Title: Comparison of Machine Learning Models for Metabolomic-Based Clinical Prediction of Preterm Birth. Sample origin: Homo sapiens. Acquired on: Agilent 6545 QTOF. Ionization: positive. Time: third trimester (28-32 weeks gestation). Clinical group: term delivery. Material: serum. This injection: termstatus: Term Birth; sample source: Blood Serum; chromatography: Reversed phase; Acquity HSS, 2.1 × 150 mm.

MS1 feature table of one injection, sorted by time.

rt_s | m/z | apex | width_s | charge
884 | 71.990 | 1.2e3 | 9 | -
884 | 111.020 | 9.8e2 | 14 | -
885 | 70.991 | 6.2e3 | 10 | -
885 | 85.941 | 5.5e3 | 18 | -
885 | 87.936 | 2.1e3 | 20 | -
885 | 160.948 | 1.6e3 | 13 | -
885 | 92.503 | 1.4e3 | 13 | -
885 | 147.952 | 1.3e3 | 29 | -
885 | 126.967 | 5.3e3 | 29 | -
885 | 124.964 | 3.1e3 | 11 | -
885 | 92.006 | 1.3e3 | 11 | -
885 | 102.954 | 1.3e3 | 15 | -
885 | 188.978 | 2.3e3 | 20 | -
886 | 128.963 | 2.1e3 | 26 | -
886 | 116.952 | 2.1e3 | 18 | -
886 | 453.783 | 1.5e3 | 14 | -
886 | 75.945 | 1.1e3 | 19 | -
886 | 101.964 | 4.9e3 | 22 | -
886 | 78.999 | 1.1e3 | 12 | -
887 | 296.293 | 1.0e3 | 14 | -
888 | 396.345 | 9.3e2 | 16 | -
888 | 100.075 | 9.8e2 | 14 | -
891 | 614.533 | 1.1e3 | 19 | 1
891 | 281.247 | 2.9e3 | 7 | 1
891 | 317.267 | 1.6e3 | 10 | 1
892 | 619.489 | 2.8e3 | 12 | 1
892 | 299.257 | 9.5e2 | 7 | -
897 | 653.426 | 1.9e3 | 14 | 1
903 | 90.507 | 3.4e3 | 1 | -
903 | 140.995 | 2.2e3 | 1 | -
903 | 69.994 | 1.2e3 | 1 | -
903 | 91.505 | 1.1e3 | 1 | -
903 | 104.106 | 4.1e3 | 1 | -
903 | 126.967 | 1.1e3 | 2 | -
904 | 216.922 | 1.2e3 | 1 | -
904 | 226.950 | 1.9e3 | 1 | -
905 | 144.982 | 5.3e3 | 1 | -
